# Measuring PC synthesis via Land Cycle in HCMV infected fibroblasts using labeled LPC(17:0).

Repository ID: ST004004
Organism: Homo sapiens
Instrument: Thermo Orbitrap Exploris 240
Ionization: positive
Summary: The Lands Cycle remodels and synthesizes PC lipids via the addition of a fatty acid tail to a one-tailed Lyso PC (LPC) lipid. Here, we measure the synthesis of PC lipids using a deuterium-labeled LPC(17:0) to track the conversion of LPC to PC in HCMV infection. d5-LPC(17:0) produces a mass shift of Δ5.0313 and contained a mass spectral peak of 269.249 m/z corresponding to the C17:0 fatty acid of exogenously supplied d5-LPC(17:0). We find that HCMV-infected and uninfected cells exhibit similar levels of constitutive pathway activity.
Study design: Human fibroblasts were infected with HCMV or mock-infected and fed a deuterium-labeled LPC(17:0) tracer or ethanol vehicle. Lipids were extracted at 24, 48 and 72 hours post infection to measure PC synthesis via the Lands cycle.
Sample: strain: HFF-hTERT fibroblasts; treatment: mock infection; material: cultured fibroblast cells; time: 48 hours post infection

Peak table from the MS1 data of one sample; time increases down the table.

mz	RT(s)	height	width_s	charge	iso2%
762.2162	1293	5.1e4	43	-	-
454.3738	1295	1.1e5	89	-	-
490.3890	1295	6.5e4	23	-	-
572.4882	1296	1.4e5	466	-	-
908.7742	1296	6.0e4	21	-	-
506.4203	1296	4.8e4	143	-	-
341.3049	1297	6.1e4	21	-	-
766.5802	1301	7.5e4	16	-	-
757.3551	1305	4.9e4	42	-	-
423.2142	1308	7.0e5	581	-	-
764.5733	1308	5.9e5	6	1	-
483.2716	1308	5.8e5	454	1	-
750.5579	1308	4.6e5	3	1	-
535.3968	1308	4.5e5	577	1	-
619.4905	1308	4.2e5	549	1	-
616.4628	1308	3.6e5	8	1	-
572.4367	1308	3.5e5	13	1	-
586.4524	1308	3.0e5	94	-	-
528.4107	1308	2.9e5	388	1	-
542.4262	1308	2.9e5	104	1	-
481.4252	1308	2.7e5	3	1	-
660.4891	1308	2.5e5	27	1	-
875.7888	1308	2.5e5	3	-	-
630.4784	1308	2.3e5	30	-	-
674.5044	1308	2.2e5	21	1	-
454.3971	1308	2.1e5	3	-	-
983.8823	1308	2.0e5	4	-	-
850.7854	1308	2.0e5	4	1	-
274.2740	1308	2.0e5	80	1	-
878.8163	1308	1.9e5	3	1	-
484.3843	1308	1.9e5	415	-	-
498.3999	1308	1.9e5	352	-	-
380.3523	1308	1.7e5	6	-	-
509.4565	1308	1.6e5	3	-	-
558.4211	1308	1.5e5	25	1	-
306.2766	1308	1.5e5	529	-	-
613.5148	1308	1.5e5	3	-	-
904.8328	1308	1.4e5	3	1	-
366.3730	1308	1.4e5	33	-	-
565.5667	1308	1.3e5	4	-	-
